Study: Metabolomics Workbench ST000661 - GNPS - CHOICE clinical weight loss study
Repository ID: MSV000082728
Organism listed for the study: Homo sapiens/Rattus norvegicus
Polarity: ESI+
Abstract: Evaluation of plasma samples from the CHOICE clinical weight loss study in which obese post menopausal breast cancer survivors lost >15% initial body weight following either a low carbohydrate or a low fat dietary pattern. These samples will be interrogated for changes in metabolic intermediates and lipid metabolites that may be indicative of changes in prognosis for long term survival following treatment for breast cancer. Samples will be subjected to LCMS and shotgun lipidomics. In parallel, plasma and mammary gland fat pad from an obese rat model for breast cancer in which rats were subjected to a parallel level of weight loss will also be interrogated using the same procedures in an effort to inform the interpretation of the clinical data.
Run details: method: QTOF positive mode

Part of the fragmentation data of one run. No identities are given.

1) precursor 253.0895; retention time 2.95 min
59.0636  443
88.9390  49
114.9526  30
116.9681  751
134.9798  78
195.0358  999
253.0908  98

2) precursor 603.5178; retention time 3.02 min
59.0632  38
195.0361  41
217.0163  19
229.0104  47
323.2764  161
435.1713  161
543.3746  82
545.2844  86
562.3842  43
603.5183  999

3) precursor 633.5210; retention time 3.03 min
59.0639  158
299.1380  146
335.1866  327
353.2024  205
371.2098  115
571.1879  142
615.4250  148
615.4565  185
631.4415  112
633.5119  999

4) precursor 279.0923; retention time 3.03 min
81.0740  47
98.9762  170
121.0284  35
149.0235  849
158.9964  156
159.0345  73
173.0459  133
201.0451  735
205.0834  87
279.0905  999

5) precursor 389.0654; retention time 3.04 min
116.9686  422
134.9787  51
152.9887  23
195.0355  999
329.0096  25
371.0531  158
389.0644  56

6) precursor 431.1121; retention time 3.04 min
116.9672  350
134.9808  58
195.0352  635
237.0825  999
431.1113  95

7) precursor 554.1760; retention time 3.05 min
190.9994  65
207.0313  172
223.0617  395
267.0029  288
281.0541  100
297.0837  80
297.1008  80
355.0682  450
371.0963  999

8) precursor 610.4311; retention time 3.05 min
151.0745  458
217.0839  35
355.0686  29
416.2113  35
417.3708  835
441.3809  57
482.3787  166
557.3771  288
593.4011  86
610.4319  999

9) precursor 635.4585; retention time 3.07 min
165.0344  22
337.2088  60
353.1884  14
353.2050  16
355.2140  290
373.2084  25
373.2258  25
441.2895  28
605.2172  43
635.4544  999

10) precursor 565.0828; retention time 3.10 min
116.9675  47
195.0351  286
310.9956  66
329.0067  146
371.0534  999
565.0836  84

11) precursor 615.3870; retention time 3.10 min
195.0384  27
199.0202  27
555.1713  15
615.3829  999

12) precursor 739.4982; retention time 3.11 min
195.0349  24
219.1692  24
303.1760  17
521.3294  29
545.4113  176
619.5045  66
679.4251  50
739.5027  999

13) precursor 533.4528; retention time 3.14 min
389.3851  274
515.4402  579
533.4586  999

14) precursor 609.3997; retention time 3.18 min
167.0695  105
217.0208  35
393.0412  34
413.8992  35
415.2076  999
433.3670  325
433.4090  35
549.2300  40
573.2124  57
609.4007  442

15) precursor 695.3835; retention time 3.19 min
59.0643  97
195.0340  97
308.9248  162
351.3076  367
351.3323  86
411.0308  999
429.0444  376
580.5288  222
635.4567  87
695.3898  190

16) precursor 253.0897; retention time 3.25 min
59.0642  447
88.9378  49
114.9508  32
116.9682  846
134.9797  69
152.9902  37
195.0350  999
253.0892  112

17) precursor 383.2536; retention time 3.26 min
188.9900  45
217.0258  29
322.2329  47
323.2244  999
341.2349  141
383.2551  480

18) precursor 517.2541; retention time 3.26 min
146.8744  35
148.8908  40
232.9819  367
250.9963  9
251.0142  9
323.2428  118
517.2546  999

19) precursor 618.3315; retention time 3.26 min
219.1725  16
232.9827  16
424.1831  27
463.2037  9
503.2648  19
517.2471  86
558.1608  5
602.3563  24
618.3281  999

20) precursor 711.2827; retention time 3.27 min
232.9843  78
324.9073  131
342.9154  20
367.2808  47
427.0132  986
445.0242  89
711.2833  999

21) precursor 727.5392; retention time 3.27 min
309.2096  127
323.2314  24
383.2449  44
441.9870  26
442.9969  28
443.2684  114
667.5196  999
727.5373  74

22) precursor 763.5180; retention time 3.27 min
309.2112  300
383.2458  132
401.2663  99
419.2249  93
569.3085  41
635.4944  279
653.4949  165
653.5186  61
727.5366  394
763.5168  999

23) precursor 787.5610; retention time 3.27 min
184.0724  55
309.2093  200
383.2621  76
401.2625  30
443.2656  688
635.4868  67
653.4963  43
727.4830  48
727.5390  403
787.5585  999

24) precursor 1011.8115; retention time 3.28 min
309.2141  50
635.4888  36
667.5173  999
727.5344  78
1011.8099  987

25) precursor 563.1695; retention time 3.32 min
117.0117  167
195.0297  21
195.0415  42
326.9931  22
369.0320  35
371.0456  67
481.2300  80
481.2470  40
533.1653  255
563.1748  999

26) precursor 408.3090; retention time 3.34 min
81.0208  253
195.0364  624
214.1539  336
221.1750  778
222.1818  209
250.1770  999
266.1756  385
307.2494  436
362.3044  134
408.3078  760

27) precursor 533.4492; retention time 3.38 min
123.1224  21
149.1309  24
279.2376  97
390.9773  19
473.0615  53
497.4377  199
515.4368  110
515.4595  33
516.2041  22
533.4553  999

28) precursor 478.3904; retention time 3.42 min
112.0754  10
116.9653  116
176.0720  104
189.1839  27
195.0344  272
442.3676  109
450.2227  83
460.3798  488
478.3845  999

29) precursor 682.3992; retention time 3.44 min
59.0650  82
165.0323  71
353.1866  163
428.0114  51
581.2864  45
608.2736  80
622.0580  301
637.3417  999
682.4003  920

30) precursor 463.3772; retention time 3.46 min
139.0753  100
177.0910  203
195.0345  93
399.3671  70
403.3516  228
417.3672  98
427.3515  72
445.3667  492
445.3826  90
463.3818  999

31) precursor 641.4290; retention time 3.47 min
116.9699  37
195.0361  45
219.1744  999
565.0687  40
581.1681  21
581.2803  21
641.4316  749

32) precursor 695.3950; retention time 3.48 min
59.0643  30
59.0723  17
501.3598  34
501.3790  24
579.5502  29
579.5760  15
580.5309  131
637.4035  8
693.1848  16
695.3960  999

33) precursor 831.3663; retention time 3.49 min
195.0346  345
441.9933  150
442.9901  93
618.0087  240
619.0093  999
637.0089  112
637.3419  393
813.0184  176
813.0445  404
831.3687  967

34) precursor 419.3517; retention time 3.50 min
57.0748  44
127.1525  53
149.0239  111
153.0556  44
195.0348  49
275.1695  59
299.0129  20
314.9823  37
419.3539  999

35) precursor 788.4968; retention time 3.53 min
59.0658  115
59.0742  37
86.0972  36
184.0724  633
728.3332  52
728.3827  52
728.4302  78
770.5487  187
788.4910  999

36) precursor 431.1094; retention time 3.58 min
116.9684  211
134.9791  34
152.9924  21
195.0358  629
237.0824  999
348.9635  25
395.9526  21

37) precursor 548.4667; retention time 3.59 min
67.0625  58
149.1353  87
151.1472  87
251.2025  599
279.2330  105
443.3894  199
492.3207  52
513.4393  214
531.4396  999
548.4642  738

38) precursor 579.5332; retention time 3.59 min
69.0708  18
281.2500  37
300.2063  38
307.2687  26
525.4664  67
543.4716  120
544.4838  34
561.4893  567
561.5254  52
579.5312  999

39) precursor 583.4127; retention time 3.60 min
116.9687  207
195.0359  975
329.0080  121
371.0521  999
389.0633  512
565.0830  145

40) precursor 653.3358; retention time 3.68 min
255.0362  64
329.0932  160
353.0067  175
369.1791  373
409.0626  82
485.0933  89
541.1593  692
541.1833  82
597.2197  999
653.3401  284

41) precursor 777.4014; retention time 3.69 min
163.1116  97
219.1754  74
486.1479  146
542.2039  72
592.1848  230
592.2061  40
648.2519  203
704.3124  999
760.3682  933
777.3989  704

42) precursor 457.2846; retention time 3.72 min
289.0992  100
315.0054  74
323.2269  610
337.1750  102
345.1591  193
345.1830  77
396.9854  242
397.2602  83
401.2266  999
457.2840  948

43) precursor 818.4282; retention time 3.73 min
59.0666  27
341.0142  25
624.2087  67
758.1946  74
758.2373  93
758.3073  37
758.3653  112
800.3407  38
800.4784  57
818.4213  999

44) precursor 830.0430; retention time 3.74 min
441.9872  242
515.9023  30
618.0049  999
636.0140  122
812.0347  379
830.0450  79

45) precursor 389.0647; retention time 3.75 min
116.9684  375
134.9783  48
152.9890  23
195.0358  999
371.0540  169
389.0648  53

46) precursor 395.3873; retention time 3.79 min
98.9409  104
123.1145  78
140.9861  87
158.9999  96
195.0377  95
201.0436  999
232.9850  65
294.0062  247
316.9788  45
395.3928  298

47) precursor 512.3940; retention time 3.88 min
151.1687  242
335.3332  257
379.3545  438
381.3352  55
417.3459  344
421.3684  999
449.3575  278
467.3724  688
477.3620  307
495.3646  698

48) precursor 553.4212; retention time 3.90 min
59.0641  128
59.0779  28
535.4006  56
553.4159  999

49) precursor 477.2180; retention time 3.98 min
117.0090  155
165.0275  105
183.0397  74
229.0009  434
379.1120  213
394.9732  217
416.9684  56
435.1694  413
435.2155  171
477.2165  999

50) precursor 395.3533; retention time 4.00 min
99.0895  107
135.1192  93
140.9861  95
201.0440  999
225.0929  161
294.0081  92
317.3194  191
335.3295  147
335.3509  196
395.3499  746

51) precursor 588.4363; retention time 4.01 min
184.0833  28
195.0354  43
195.0496  29
196.0347  81
394.0674  237
588.4397  999

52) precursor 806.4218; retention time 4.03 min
59.0643  61
184.0708  8
612.1633  166
618.0074  61
748.3437  50
788.4671  17
806.4329  999

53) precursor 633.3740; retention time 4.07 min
195.0386  999
255.1014  280
299.1430  303
555.1414  310
560.1463  207
571.1806  419
571.2126  314
573.1595  105
616.1997  109
633.3804  441

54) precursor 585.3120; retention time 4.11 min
116.9681  115
134.9791  29
195.0354  999
524.9808  28
585.3101  105

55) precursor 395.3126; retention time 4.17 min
98.9434  115
116.9689  35
140.9869  101
158.9958  38
195.0363  35
201.0442  999
233.9868  31
253.1587  27
335.0490  32
395.3094  442

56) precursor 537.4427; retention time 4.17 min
59.0647  999
116.9688  60
238.9992  29

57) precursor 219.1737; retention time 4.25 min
77.0450  27
98.9769  214
119.0872  43
121.1031  130
128.0593  35
133.1013  53
159.0338  58
161.1370  117
203.1440  429
219.1730  999

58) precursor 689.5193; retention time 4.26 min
184.0745  439
195.0326  21
687.7061  80
689.5192  999

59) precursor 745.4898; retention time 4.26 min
163.1113  38
203.1421  26
219.1738  999
672.3998  23
728.4656  147
745.4844  984

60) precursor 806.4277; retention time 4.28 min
59.0643  21
116.9676  7
184.0782  46
611.1855  17
612.1876  107
806.4241  999

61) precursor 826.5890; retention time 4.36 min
184.0733  120
573.1635  12
632.1678  191
632.2139  16
766.3537  36
766.4114  18
767.4545  23
808.5800  46
808.6130  33
826.5920  999

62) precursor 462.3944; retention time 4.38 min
203.1080  113
268.2970  217
341.0131  98
359.0362  75
360.8801  75
420.3575  488
427.3564  310
429.0924  82
444.3832  999
462.3900  559

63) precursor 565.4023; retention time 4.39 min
116.9679  35
195.0357  272
268.9494  46
310.9993  62
329.0092  140
353.0403  48
371.0541  999
565.4004  53

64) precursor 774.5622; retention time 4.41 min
184.0728  220
185.0765  13
756.5519  377
774.5588  999

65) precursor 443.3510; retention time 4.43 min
147.0990  216
179.0669  476
196.9510  999
232.9782  543
256.9951  571
382.9478  348
396.9993  709
402.1679  714

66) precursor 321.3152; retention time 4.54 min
56.9683  101
116.9693  36
149.0252  61
321.3180  999

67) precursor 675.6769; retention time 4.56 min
167.0678  36
184.0729  999
185.0768  288
186.0787  181
321.3178  38
338.3433  220
657.5541  162

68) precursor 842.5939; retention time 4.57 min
184.0735  189
722.4620  12
782.4555  21
824.5753  288
839.9161  27
842.5897  999

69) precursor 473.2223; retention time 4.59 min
147.0203  123
147.1168  42
165.0310  49
210.9918  30
229.0020  45
305.0327  47
361.0955  107
417.1587  999
473.2211  397

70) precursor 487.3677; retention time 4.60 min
146.8723  144
147.0199  133
232.9800  458
293.2327  73
324.9028  146
417.1652  117
427.0121  999
445.0369  201
469.3618  124
487.3745  126

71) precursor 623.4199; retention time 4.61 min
116.9686  180
195.0368  999
371.0530  131
481.3019  150
545.2726  265
545.3830  159
605.3627  112
606.3001  112
606.3307  336
623.4243  529

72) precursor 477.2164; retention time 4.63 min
159.0789  59
215.1433  69
223.0506  182
243.1748  118
271.2061  243
279.1141  342
305.0343  261
335.1750  586
361.0956  451
417.1580  999

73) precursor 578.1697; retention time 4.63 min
279.2310  54
317.0544  317
465.0390  202
465.0556  85
465.0767  105
481.0782  999
483.8696  142
522.0994  475
522.1359  55
578.1712  409

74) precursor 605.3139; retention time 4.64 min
161.0988  50
217.0190  561
225.0753  34
233.1118  43
269.1317  37
335.1728  52
411.0465  574
549.1066  93
587.0614  165
605.3140  999

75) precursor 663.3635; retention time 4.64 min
59.0708  36
427.0030  294
468.9390  51
543.1965  111
645.1328  181
663.3722  999

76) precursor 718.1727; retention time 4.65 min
184.0754  42
439.1379  49
635.1105  32
662.1065  810
665.8115  20
718.1708  999

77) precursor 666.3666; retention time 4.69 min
223.0520  21
335.1760  21
433.1513  32
453.1239  43
509.1841  132
565.2473  97
621.3088  989
666.3663  999

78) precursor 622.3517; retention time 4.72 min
223.0521  227
279.1148  192
280.1182  162
336.1809  187
453.1227  204
454.1262  333
509.1852  432
510.1884  999
565.2471  148
566.2507  667

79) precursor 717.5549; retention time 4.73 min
97.0782  473
184.0733  600
280.1190  190
336.1747  190
454.1285  290
455.1249  383
510.1898  447
511.1880  868
567.2517  214
717.5546  999

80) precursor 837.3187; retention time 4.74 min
217.0184  227
509.1852  26
643.2867  999
837.3186  847

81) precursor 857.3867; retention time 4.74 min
116.9701  70
195.0371  269
237.0831  999
237.1039  57
643.2946  37
857.3892  482

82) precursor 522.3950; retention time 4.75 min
341.0185  75
350.3713  180
350.3860  37
368.3924  273
479.3654  44
504.3787  137
522.3872  999

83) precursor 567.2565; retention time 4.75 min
223.0510  113
224.0524  109
280.1176  93
298.1333  43
454.1281  83
455.1341  204
509.1846  75
510.1887  265
511.1926  596
567.2523  999

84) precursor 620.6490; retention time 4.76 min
223.0498  94
271.2063  61
279.1152  132
335.1795  178
415.1445  254
433.1574  177
453.1228  346
509.1842  999
565.2483  637
605.2900  61

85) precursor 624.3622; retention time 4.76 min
223.0518  120
336.1795  116
337.1841  106
455.1269  240
456.1310  253
510.1877  130
511.1886  591
512.1932  999
567.2521  194
568.2542  823

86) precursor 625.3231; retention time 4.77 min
223.0529  104
279.1108  92
338.1866  91
453.1230  168
457.1316  76
509.1875  330
513.1978  177
565.2486  911
569.2582  143
625.3246  999

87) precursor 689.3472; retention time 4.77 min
69.0486  345
621.3190  48
629.3047  129
689.3467  999

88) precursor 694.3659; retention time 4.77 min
74.0981  86
509.1881  197
510.1960  79
565.2391  83
579.5369  468
621.3038  916
621.3620  87
622.3146  312
625.2722  87
694.3631  999

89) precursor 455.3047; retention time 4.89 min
217.0159  52
232.9892  101
239.0025  55
261.1093  128
261.1312  243
323.2269  437
323.2486  95
341.2354  180
414.2665  108
455.3021  999

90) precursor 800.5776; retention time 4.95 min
184.0734  173
185.0746  11
617.4501  12
741.4467  10
765.6117  10
782.5643  129
800.5760  999

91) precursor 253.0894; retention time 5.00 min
59.0645  451
88.9379  28
114.9537  39
116.9685  888
134.9788  44
152.9897  27
195.0359  999
253.0885  111

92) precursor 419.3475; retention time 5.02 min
57.0747  70
71.0894  106
85.1030  173
125.0638  69
127.1498  62
149.0231  999
275.1638  195
299.0109  65
315.0153  61
419.3468  545

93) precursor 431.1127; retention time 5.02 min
116.9696  154
116.9815  21
134.9779  55
152.9889  32
195.0356  536
237.0822  999
431.1086  123

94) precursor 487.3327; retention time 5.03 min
148.8875  124
195.0357  72
232.9833  480
263.0857  100
324.9063  205
375.2084  147
427.0133  999
431.2703  64
469.0417  89
487.3363  144

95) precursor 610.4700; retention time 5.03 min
165.0869  300
281.0551  280
355.0688  581
371.0292  145
416.2144  816
431.3851  416
431.4042  156
593.4610  183
593.4851  183
610.4742  999

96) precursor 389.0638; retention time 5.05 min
116.9685  389
134.9781  51
152.9881  21
195.0361  999
371.0543  161
389.0636  45

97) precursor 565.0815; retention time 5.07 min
116.9675  44
195.0358  330
268.9534  49
295.0112  30
310.9992  48
329.0070  177
353.0479  27
371.0548  999
565.0853  59

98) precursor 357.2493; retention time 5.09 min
118.9201  100
135.9191  26
162.9459  331
222.0185  52
236.2332  167
236.9767  23
256.9707  47
264.2705  32
348.2425  288
357.2502  999

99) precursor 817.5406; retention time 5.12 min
163.1120  136
195.0361  73
219.1744  216
576.2657  351
632.3289  501
638.4638  66
688.3958  999
697.5266  138
713.4850  120
744.4591  311

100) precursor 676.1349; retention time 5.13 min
86.0987  27
124.9995  54
184.0739  999
185.0772  43
657.5290  55
673.3998  59

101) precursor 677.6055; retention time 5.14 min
125.0016  30
184.0739  999
185.0773  337
186.0781  145
659.5374  42
675.4102  20

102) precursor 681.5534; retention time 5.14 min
184.0758  40
433.1515  32
468.4652  21
498.4834  204
509.1837  104
565.2435  80
621.3101  207
622.4752  379
639.3397  20
681.5516  999

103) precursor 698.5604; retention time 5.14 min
146.9831  26
514.4590  99
515.4623  623
638.4526  87
639.4542  999
696.3132  32

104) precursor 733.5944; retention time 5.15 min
125.0020  24
184.0731  442
414.2846  60
445.3820  36
675.5441  999
733.5872  805

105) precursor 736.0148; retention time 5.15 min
104.1109  112
184.0770  50
638.4409  92
677.5479  999
697.5319  531
698.5214  483
706.0097  291

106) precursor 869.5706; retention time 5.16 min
184.0732  164
675.5414  999
773.5107  22
809.4230  22
869.5786  151

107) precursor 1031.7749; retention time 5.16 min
474.4602  11
694.5565  19
697.5346  28
836.5494  41
971.5547  22
1028.4971  51
1031.7871  999

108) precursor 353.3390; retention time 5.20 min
69.0730  173
146.8737  224
148.8891  316
195.0375  80
232.9830  999
250.9940  125
285.2802  33
293.0045  895
311.0161  85
353.3423  405

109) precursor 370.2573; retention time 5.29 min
81.0731  43
118.9210  20
147.1165  14
162.9475  434
222.0178  62
262.2552  145
355.2554  90
361.2483  364
370.2591  999

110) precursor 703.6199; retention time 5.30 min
125.0008  26
184.0739  999
185.0767  324
186.0779  143
685.5536  33

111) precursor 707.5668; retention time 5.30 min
86.0975  9
184.0720  54
185.0785  23
186.0738  10
494.4842  39
500.4818  17
518.4890  9
524.4979  163
648.4927  295
707.5670  999

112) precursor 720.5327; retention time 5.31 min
262.2506  16
280.2622  11
346.0116  14
461.7873  14
498.8823  19
500.4828  112
518.4922  123
680.4370  31
690.9954  63
720.5352  999

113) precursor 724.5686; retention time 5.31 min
146.9824  25
540.4736  188
541.4781  709
664.4672  142
665.4701  999
722.2522  21

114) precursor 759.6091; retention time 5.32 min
184.0735  363
185.0762  22
683.5416  27
701.5596  999

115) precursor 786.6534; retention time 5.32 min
86.0994  32
184.0752  474
198.0925  59
219.1740  42
350.1716  53
715.5789  38
728.5151  190
768.5164  39
768.5386  39
786.6462  999

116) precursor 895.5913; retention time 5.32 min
184.0734  223
701.5590  999
895.5856  189

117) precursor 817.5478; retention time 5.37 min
195.0369  284
196.0390  89
219.1748  236
576.2763  60
632.3354  84
660.3968  40
688.3990  99
720.5333  134
758.4257  102
817.5430  999

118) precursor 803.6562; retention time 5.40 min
146.9822  31
184.0729  308
598.4865  61
619.4645  48
619.4910  17
620.4731  308
743.4708  45
744.4647  302
786.4951  22
803.6649  999
